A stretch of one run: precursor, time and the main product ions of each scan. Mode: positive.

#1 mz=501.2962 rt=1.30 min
59.0625 <35>
59.0832 <3>
104.1060 <2>
119.0826 <4>
133.0619 <6>
205.1535 <1>
231.1036 <2>
471.2356 <9>
501.2902 <100>

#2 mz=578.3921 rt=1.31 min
104.1075 <3>
184.0733 <12>
451.1606 <3>
502.3294 <6>
520.3385 <100>
561.2690 <4>
578.3903 <13>

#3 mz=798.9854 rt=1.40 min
104.1068 <3>
479.1793 <1>
502.3280 <6>
518.3224 <1>
520.3369 <5>
539.3127 <8>
539.8152 <1>
551.2936 <2>
558.3051 <3>
798.9778 <100>

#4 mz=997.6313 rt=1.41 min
184.0718 <4>
496.3386 <17>
502.3358 <4>
520.3365 <100>
997.6237 <55>

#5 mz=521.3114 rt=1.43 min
86.0972 <4>
104.1077 <23>
105.1107 <6>
124.9996 <6>
184.0732 <100>
185.0762 <27>
338.2756 <4>
444.2599 <2>
503.3315 <50>
519.6739 <4>

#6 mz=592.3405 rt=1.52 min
104.1076 <4>
277.2145 <11>
279.2277 <10>
533.2582 <36>
533.3040 <5>
557.4324 <4>
557.4562 <31>
575.4016 <7>
575.4189 <13>
592.3322 <100>

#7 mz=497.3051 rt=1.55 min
86.0977 <5>
104.1078 <23>
105.1108 <7>
124.9999 <7>
184.0735 <100>
185.0762 <37>
314.2770 <8>
420.2590 <3>
479.3322 <51>
495.7546 <7>

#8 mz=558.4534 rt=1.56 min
133.0863 <4>
177.1105 <3>
371.2292 <3>
372.2346 <12>
373.2297 <14>
505.4182 <4>
523.4257 <17>
541.4155 <2>
541.4380 <8>
558.4453 <100>

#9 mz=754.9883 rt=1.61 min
104.1064 <8>
184.0725 <9>
386.0621 <2>
459.2471 <14>
478.3307 <8>
496.3386 <60>
510.3550 <2>
518.3188 <69>
519.3243 <2>
754.9908 <100>

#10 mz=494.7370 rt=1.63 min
125.0001 <17>
165.0328 <20>
184.0710 <100>
228.9991 <47>
435.1722 <86>
435.2006 <22>
476.3457 <17>
477.2127 <79>
477.3663 <26>
478.3192 <17>

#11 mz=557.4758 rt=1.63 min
89.0610 <15>
133.0864 <29>
134.0902 <8>
177.1122 <15>
178.1147 <7>
371.2278 <52>
372.2317 <100>
504.4122 <9>
522.4240 <27>
540.4209 <29>

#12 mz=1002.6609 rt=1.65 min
104.1078 <1>
496.3390 <5>
510.3636 <1>
518.3202 <2>
534.2899 <1>
754.9868 <1>
910.5460 <1>
991.6724 <10>
999.4193 <1>
1002.6583 <100>

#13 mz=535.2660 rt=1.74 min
59.0630 <47>
104.1074 <31>
105.1136 <13>
414.9600 <9>
475.2224 <22>
475.2440 <10>
476.2238 <100>
479.2570 <10>
500.3761 <10>
518.3846 <26>

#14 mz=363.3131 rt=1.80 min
89.0611 <22>
133.0845 <10>
177.1109 <6>
195.1221 <100>
242.9939 <8>
274.1952 <6>
303.2141 <33>
321.2255 <21>
346.0184 <19>
363.3085 <40>

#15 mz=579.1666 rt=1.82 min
59.0640 <13>
88.1134 <10>
117.0121 <9>
355.2203 <10>
373.2378 <7>
436.1680 <6>
458.2127 <15>
519.2732 <8>
549.1558 <77>
579.1675 <100>

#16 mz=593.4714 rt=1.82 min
279.2329 <30>
280.2300 <14>
403.3556 <15>
435.3421 <14>
533.3383 <55>
539.4397 <16>
557.4604 <70>
558.4588 <58>
575.4655 <100>
593.4748 <96>

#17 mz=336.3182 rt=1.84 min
89.0601 <28>
133.0860 <9>
151.0965 <100>
301.2888 <2>
319.2864 <36>
336.3190 <29>

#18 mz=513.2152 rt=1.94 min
104.1079 <3>
184.0730 <9>
185.0775 <6>
186.0774 <5>
457.1503 <100>
478.3841 <2>
478.4010 <2>
495.3533 <9>
496.3992 <6>
513.2150 <36>

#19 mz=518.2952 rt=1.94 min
104.1085 <9>
119.0860 <6>
161.0159 <3>
313.2756 <6>
415.2271 <8>
457.2192 <3>
458.3018 <5>
459.2499 <100>
459.3036 <19>
465.3658 <6>

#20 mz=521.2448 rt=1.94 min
213.0534 <23>
259.0119 <34>
391.3590 <12>
401.1958 <31>
461.2014 <23>
465.1773 <84>
467.3959 <24>
503.4113 <100>
504.2511 <12>
510.3560 <12>

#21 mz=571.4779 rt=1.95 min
89.0605 <17>
133.0859 <31>
134.0892 <8>
177.1111 <19>
178.1163 <6>
327.2014 <4>
371.2277 <77>
372.2312 <100>
554.4335 <24>
569.6294 <4>

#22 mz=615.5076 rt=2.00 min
89.0603 <18>
133.0860 <34>
134.0895 <6>
177.1120 <22>
178.1142 <7>
221.1402 <6>
415.2535 <80>
416.2577 <100>
598.4585 <27>
613.5107 <9>

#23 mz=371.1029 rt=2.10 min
59.0611 <8>
73.0474 <14>
248.9866 <8>
266.9997 <27>
268.9777 <11>
311.3059 <9>
336.2951 <13>
336.3267 <100>
354.3432 <17>
355.0726 <68>

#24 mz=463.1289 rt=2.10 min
149.0378 <12>
149.0494 <23>
207.0280 <41>
223.0622 <81>
281.0524 <100>
297.0826 <30>
297.0949 <21>
355.0685 <32>
371.0993 <61>
445.1247 <42>

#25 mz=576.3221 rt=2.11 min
88.1126 <25>
119.0848 <11>
133.0640 <2>
263.1271 <4>
307.1188 <1>
397.2010 <3>
411.1754 <1>
433.1544 <1>
531.2739 <21>
576.3251 <100>

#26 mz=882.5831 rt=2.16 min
133.0862 <2>
195.1223 <31>
352.3190 <9>
377.3265 <56>
394.3510 <100>
433.1527 <4>
531.2763 <6>
882.5947 <4>

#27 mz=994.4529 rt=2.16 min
321.0267 <2>
377.0906 <23>
433.1553 <44>
489.2149 <100>
506.2427 <31>
865.2855 <6>
865.3156 <8>
921.3641 <8>
977.4286 <11>
994.4519 <32>

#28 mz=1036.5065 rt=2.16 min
119.0852 <4>
263.1260 <2>
307.1159 <2>
397.1999 <7>
411.1794 <3>
531.2740 <100>
548.3003 <42>
1036.5106 <30>

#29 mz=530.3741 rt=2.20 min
86.0970 <1>
104.1076 <1>
274.2735 <5>
285.2714 <1>
291.2833 <1>
341.3043 <11>
347.3123 <5>
471.3018 <29>
530.3767 <100>

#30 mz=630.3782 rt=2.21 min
100.1123 <6>
119.0837 <4>
263.1270 <3>
297.2395 <2>
397.1983 <2>
411.1812 <3>
416.2537 <2>
417.2648 <3>
531.2768 <20>
630.3798 <100>

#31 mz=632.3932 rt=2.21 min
102.1276 <26>
119.0834 <2>
281.2465 <2>
299.2545 <3>
533.3040 <3>
597.4118 <3>
597.4429 <2>
615.4980 <3>
615.5232 <5>
632.3982 <100>

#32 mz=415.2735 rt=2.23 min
295.1944 <100>
313.2044 <41>
331.2135 <3>
355.2150 <22>
373.2290 <7>

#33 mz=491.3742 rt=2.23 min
147.0210 <5>
239.1616 <8>
322.0348 <7>
323.0357 <6>
323.0591 <5>
378.0989 <9>
379.0961 <14>
435.1632 <16>
449.1167 <5>
491.3745 <100>

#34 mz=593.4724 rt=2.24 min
279.2288 <4>
403.3548 <5>
462.3633 <4>
533.3447 <5>
552.4321 <6>
557.4563 <9>
558.4617 <21>
575.4693 <13>
576.4628 <11>
593.4739 <100>

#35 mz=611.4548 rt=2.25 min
295.1940 <96>
313.2036 <39>
355.2175 <11>
524.3705 <10>
551.4331 <100>
558.4596 <12>
569.4424 <13>
576.4709 <30>
594.4830 <20>
611.4525 <36>

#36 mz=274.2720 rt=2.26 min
57.0729 <18>
95.0877 <47>
97.0656 <12>
193.1525 <100>
201.1873 <34>
239.1675 <19>
239.2068 <56>
257.2214 <58>
257.2502 <77>
257.2712 <58>

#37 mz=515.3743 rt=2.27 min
247.1674 <17>
265.1769 <19>
273.1830 <11>
291.1923 <6>
323.2291 <3>
429.1779 <6>
452.4152 <4>
480.4199 <4>
498.4344 <4>
515.3678 <100>

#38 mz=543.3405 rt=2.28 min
104.1083 <7>
240.1001 <9>
319.2299 <4>
341.3109 <5>
483.3283 <6>
506.3646 <6>
508.4376 <11>
513.8129 <7>
526.4578 <8>
543.3441 <100>

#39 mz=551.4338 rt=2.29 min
119.0857 <26>
120.0889 <14>
184.0731 <16>
237.1641 <12>
238.1698 <13>
295.1946 <82>
310.1349 <11>
313.2036 <34>
534.2883 <100>
551.4330 <77>

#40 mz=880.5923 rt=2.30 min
333.2995 <8>
350.3246 <10>
397.2029 <15>
524.3654 <18>
531.2764 <100>
548.2987 <45>
623.3478 <7>
818.5560 <22>
820.5630 <41>
880.5928 <37>

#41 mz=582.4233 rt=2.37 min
104.1076 <2>
184.0735 <10>
506.3581 <7>
524.3707 <100>
582.4233 <11>

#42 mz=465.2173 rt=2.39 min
119.0882 <15>
193.0421 <4>
197.0677 <5>
220.1254 <50>
223.1483 <13>
235.1471 <100>
237.1595 <12>
251.1465 <6>
313.1520 <7>
331.1451 <94>

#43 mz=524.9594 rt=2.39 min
86.0979 <5>
104.1083 <21>
125.0003 <9>
184.0739 <100>
185.0767 <5>
258.1119 <3>
341.3060 <5>
447.2869 <2>
506.3611 <30>
507.3638 <10>

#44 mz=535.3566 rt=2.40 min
104.1073 <9>
184.0716 <7>
341.3102 <7>
487.2767 <12>
487.2982 <4>
506.3629 <22>
508.3225 <3>
524.3718 <46>
533.6542 <3>
535.3581 <100>

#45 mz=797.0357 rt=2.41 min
104.1086 <4>
184.0730 <5>
487.2632 <4>
487.2871 <12>
506.3593 <17>
524.3706 <79>
546.3479 <85>
547.3628 <3>
785.4277 <4>
797.0381 <100>

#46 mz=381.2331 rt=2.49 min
321.2110 <100>
339.2216 <24>
381.2297 <10>

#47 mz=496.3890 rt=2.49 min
89.0611 <14>
133.0865 <22>
177.1126 <13>
195.1230 <3>
239.1497 <4>
283.1764 <100>
479.3957 <31>

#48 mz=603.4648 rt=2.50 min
321.2108 <100>
323.2812 <5>
339.2197 <34>
603.4669 <97>

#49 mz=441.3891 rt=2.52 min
321.2108 <100>
339.2206 <34>
381.2324 <27>
399.2356 <3>
405.3768 <4>

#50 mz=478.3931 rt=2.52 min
88.0770 <4>
88.1125 <100>
321.2064 <5>
373.2560 <21>
401.2390 <6>
418.1874 <6>
443.3387 <13>
461.2919 <4>
461.3783 <17>
478.3935 <69>

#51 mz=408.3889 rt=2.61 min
89.0608 <16>
133.0863 <18>
149.0237 <35>
151.0972 <4>
167.0331 <5>
177.1132 <7>
195.1229 <100>
279.1589 <4>
391.2844 <11>
391.3415 <59>

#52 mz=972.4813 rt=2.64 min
525.1783 <2>
581.2422 <16>
637.3051 <100>
638.3088 <3>
654.3309 <28>
972.4805 <18>

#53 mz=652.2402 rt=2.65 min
184.0711 <17>
429.2116 <6>
579.2316 <15>
592.3228 <6>
592.4654 <7>
635.2956 <100>
644.3319 <7>

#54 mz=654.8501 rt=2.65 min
337.0249 <9>
393.0870 <9>
469.1176 <5>
525.1808 <24>
526.1843 <3>
581.2423 <78>
582.2473 <16>
637.3042 <100>
638.3112 <43>

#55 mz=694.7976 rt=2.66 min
59.0625 <10>
525.1813 <8>
579.5379 <100>
581.2447 <26>
634.4451 <20>
637.3045 <45>
656.2784 <12>
677.4014 <22>
686.2885 <31>
694.8066 <43>

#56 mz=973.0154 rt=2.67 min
525.1813 <3>
581.2443 <19>
582.2481 <7>
637.3060 <100>
638.3105 <51>
654.3327 <25>
655.3367 <13>

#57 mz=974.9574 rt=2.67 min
581.2448 <20>
582.2470 <10>
637.3051 <100>
638.3103 <44>
639.3123 <32>
640.3159 <15>
654.3338 <17>
655.3368 <10>
659.2870 <53>
974.9614 <57>

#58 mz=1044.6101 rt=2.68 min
195.1226 <3>
391.2842 <6>
391.3425 <9>
408.3688 <18>
581.2444 <9>
637.3066 <100>
654.3340 <40>
974.9279 <2>
1044.6119 <19>

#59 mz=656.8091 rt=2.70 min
526.1827 <4>
527.1861 <9>
581.2423 <3>
582.2447 <11>
583.2493 <41>
637.3044 <7>
638.3083 <3>
639.3117 <100>
640.3159 <5>

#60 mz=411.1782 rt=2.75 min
71.0892 <12>
133.0644 <69>
149.0256 <56>
150.0284 <30>
280.1829 <6>
310.2077 <6>
394.1830 <7>
394.2313 <30>
394.2961 <24>
411.1805 <100>

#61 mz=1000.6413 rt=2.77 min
133.0857 <3>
151.0972 <38>
347.3157 <53>
364.3415 <100>
364.3770 <4>
637.3098 <5>
659.2778 <4>
1000.6409 <54>

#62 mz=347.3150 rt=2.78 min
89.0636 <44>
93.0751 <16>
133.1034 <25>
138.9990 <19>
151.0986 <74>
245.0111 <26>
287.2140 <37>
288.2811 <19>
330.2463 <30>
347.3112 <100>

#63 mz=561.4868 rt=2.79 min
104.1098 <1>
119.0848 <2>
133.0640 <1>
335.2977 <2>
501.3103 <1>
502.2995 <8>
525.4564 <4>
543.3518 <2>
543.4677 <7>
561.4876 <100>

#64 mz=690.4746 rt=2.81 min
184.0732 <27>
219.1710 <2>
532.2598 <2>
630.2441 <11>
630.2816 <1>
630.3642 <2>
630.3893 <3>
631.1678 <2>
672.4857 <2>
690.4684 <100>

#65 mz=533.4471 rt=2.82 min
119.0857 <100>
120.0898 <79>
121.0918 <15>
133.0636 <21>
134.0690 <14>
263.1272 <15>
398.2042 <17>
399.2129 <19>
413.1844 <24>
533.4518 <14>

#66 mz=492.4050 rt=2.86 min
88.1113 <4>
102.1280 <100>
251.0496 <17>
307.1128 <34>
363.1725 <71>
419.2352 <45>
419.2510 <15>
439.3547 <3>
475.2909 <67>
492.4121 <25>

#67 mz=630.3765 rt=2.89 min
100.1142 <14>
119.0861 <10>
133.0676 <3>
263.1241 <3>
357.0706 <6>
371.0995 <3>
373.0947 <3>
411.1794 <5>
531.2740 <50>
630.3801 <100>

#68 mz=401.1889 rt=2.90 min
59.0659 <3>
89.1177 <3>
214.9509 <4>
289.0677 <9>
296.9555 <4>
301.1605 <6>
312.3038 <1>
341.0960 <3>
384.3130 <8>
401.1934 <100>

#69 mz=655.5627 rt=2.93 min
59.0629 <3>
394.0921 <3>
444.3362 <2>
525.1827 <4>
526.1791 <6>
581.2366 <5>
582.2477 <33>
638.3068 <100>
655.5628 <26>

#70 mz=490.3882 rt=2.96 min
83.0871 <5>
100.1133 <44>
149.0200 <2>
371.2452 <20>
391.2810 <3>
393.3245 <3>
455.3427 <19>
473.1422 <2>
473.2865 <2>
490.3891 <100>

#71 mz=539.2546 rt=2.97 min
131.0840 <5>
159.0801 <30>
175.0149 <7>
184.0712 <4>
231.0801 <5>
253.1217 <5>
483.1924 <12>
504.4155 <8>
522.4255 <17>
539.2570 <100>

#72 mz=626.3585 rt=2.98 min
88.1132 <17>
167.0705 <1>
415.3567 <1>
433.3673 <11>
573.4603 <2>
573.5110 <1>
591.4884 <1>
609.4047 <4>
609.4750 <3>
626.3589 <100>

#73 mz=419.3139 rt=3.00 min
88.1142 <13>
127.1526 <22>
149.0251 <82>
216.9493 <20>
252.9513 <22>
272.0161 <22>
358.9685 <43>
358.9952 <39>
401.3474 <100>
402.3439 <34>

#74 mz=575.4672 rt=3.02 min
279.1147 <6>
279.2307 <4>
321.0321 <4>
335.1768 <14>
377.0919 <18>
433.1546 <65>
461.3589 <5>
539.4396 <5>
557.4563 <25>
575.4672 <100>

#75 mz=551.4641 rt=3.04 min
119.0873 <19>
120.0863 <6>
133.0624 <7>
264.1282 <13>
400.2000 <6>
497.4272 <9>
515.4464 <10>
533.4589 <44>
534.2785 <100>
551.4673 <18>

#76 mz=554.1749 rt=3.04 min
207.0310 <6>
223.0639 <26>
266.9985 <14>
281.0515 <20>
297.0835 <7>
355.0698 <68>
371.1015 <100>
519.1406 <6>
537.1473 <9>
554.1763 <19>

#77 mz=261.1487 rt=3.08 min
98.9757 <100>
99.9788 <31>
140.0012 <13>
141.0047 <54>
158.9954 <51>
159.0355 <27>
159.9990 <48>
160.0362 <14>
201.0963 <23>
220.0495 <16>

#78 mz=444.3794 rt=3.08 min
59.0616 <77>
130.9352 <9>
175.9288 <8>
310.2203 <21>
324.2329 <69>
342.2427 <28>
384.2554 <36>
409.3841 <8>
427.3018 <17>
444.3798 <100>

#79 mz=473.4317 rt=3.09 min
88.0758 <6>
88.1136 <55>
413.2653 <100>
473.4372 <9>

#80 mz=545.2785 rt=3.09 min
165.0333 <6>
183.0406 <14>
229.0029 <35>
321.2411 <3>
361.1031 <7>
379.1052 <11>
415.2045 <3>
425.0488 <2>
435.1686 <100>
545.2791 <50>

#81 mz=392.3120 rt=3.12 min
71.0871 <3>
113.1325 <3>
149.0233 <100>
150.0264 <49>
167.0332 <13>
168.0376 <7>
262.1528 <2>
279.1601 <4>
280.1612 <7>
351.3076 <7>

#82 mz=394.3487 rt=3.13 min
133.0841 <33>
149.0234 <64>
150.0257 <62>
151.0267 <74>
151.0943 <14>
152.0331 <35>
169.0351 <14>
195.1223 <100>
353.3092 <34>
377.3255 <85>

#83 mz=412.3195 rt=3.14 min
89.0597 <3>
107.0705 <6>
149.0207 <4>
150.0283 <2>
275.2582 <37>
351.3036 <14>
352.3109 <100>
377.3396 <5>
395.2910 <12>
412.3169 <23>

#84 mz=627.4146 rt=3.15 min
165.0889 <7>
203.1384 <7>
219.1740 <100>
372.2143 <5>
433.3810 <7>
433.3993 <8>
434.3747 <8>
434.3978 <10>
567.3772 <11>
610.3996 <21>

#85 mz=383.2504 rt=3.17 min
323.2255 <100>
341.2366 <44>
359.2473 <4>
383.2543 <47>

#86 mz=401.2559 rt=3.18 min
141.0510 <5>
149.0192 <14>
289.0628 <19>
289.0723 <30>
301.1383 <13>
323.2276 <100>
341.0948 <11>
341.2381 <40>
343.1754 <11>
343.2042 <11>

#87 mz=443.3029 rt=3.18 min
309.2092 <45>
322.2131 <2>
323.2262 <100>
327.2198 <17>
341.2366 <38>
359.2473 <3>
383.2475 <37>
401.2602 <10>

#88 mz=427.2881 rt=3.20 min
175.0465 <56>
307.2468 <100>
324.3239 <18>
325.2519 <81>
325.2764 <14>
367.3070 <20>
369.1906 <15>
371.1917 <29>
385.2808 <15>
403.2912 <41>

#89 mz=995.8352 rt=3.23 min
385.2819 <4>
399.2887 <3>
637.5206 <6>
651.5394 <100>
711.5658 <31>
995.8353 <71>

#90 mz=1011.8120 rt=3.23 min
309.2103 <3>
635.4915 <2>
653.5020 <3>
667.5183 <94>
685.5302 <4>
727.5395 <13>
951.7908 <2>
1011.8109 <100>

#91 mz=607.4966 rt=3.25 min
323.2265 <88>
341.2361 <38>
341.2539 <10>
359.2425 <5>
383.2487 <4>
413.2595 <5>
443.2656 <7>
547.2556 <5>
572.4714 <5>
607.4982 <100>

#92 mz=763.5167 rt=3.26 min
309.2108 <13>
327.2220 <7>
383.2453 <9>
401.2554 <9>
419.2178 <8>
635.4915 <11>
653.5038 <22>
667.5168 <8>
727.5356 <32>
763.5161 <100>

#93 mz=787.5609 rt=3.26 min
309.2103 <15>
327.2202 <8>
383.2455 <9>
443.2674 <91>
461.2806 <6>
635.4887 <7>
653.4954 <9>
667.5202 <40>
727.5379 <45>
787.5624 <100>

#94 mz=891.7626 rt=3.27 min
323.2273 <71>
341.2296 <27>
547.4303 <30>
547.4524 <21>
607.4992 <100>
625.5204 <30>
735.5379 <29>
831.5901 <12>
831.6227 <12>
891.7688 <45>

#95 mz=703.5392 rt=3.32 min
184.0720 <22>
583.2039 <4>
617.1626 <4>
643.2399 <3>
643.2985 <7>
661.3148 <8>
661.3379 <16>
667.5225 <4>
686.4982 <3>
703.5441 <100>

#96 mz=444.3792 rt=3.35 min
59.0629 <36>
255.2233 <5>
279.9677 <4>
324.2282 <25>
342.2393 <14>
384.2417 <9>
384.2517 <3>
409.3652 <5>
427.3071 <5>
444.3768 <100>

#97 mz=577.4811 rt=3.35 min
265.2147 <4>
319.2943 <5>
449.3676 <4>
463.3878 <13>
477.4051 <5>
523.4520 <9>
541.4473 <8>
541.4728 <8>
559.4755 <47>
577.4786 <100>

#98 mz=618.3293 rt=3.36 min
88.1130 <10>
147.0638 <1>
149.0235 <2>
228.1963 <3>
228.2673 <3>
425.3351 <1>
618.3303 <100>

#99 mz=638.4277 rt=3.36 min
184.0743 <10>
353.1890 <15>
354.1855 <35>
354.2023 <14>
356.2854 <10>
526.2176 <14>
581.2585 <10>
582.2849 <91>
621.2961 <14>
638.4323 <100>

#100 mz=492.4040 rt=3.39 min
102.1283 <100>
251.0436 <14>
307.1066 <17>
325.2193 <4>
363.1754 <47>
372.2520 <4>
419.2324 <24>
475.2611 <6>
475.2950 <54>
492.3982 <64>

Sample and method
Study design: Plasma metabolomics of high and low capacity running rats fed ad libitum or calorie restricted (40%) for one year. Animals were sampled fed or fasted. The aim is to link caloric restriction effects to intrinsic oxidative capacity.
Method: reversed phase LC-QTOF
Run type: pooled QC
Dataset: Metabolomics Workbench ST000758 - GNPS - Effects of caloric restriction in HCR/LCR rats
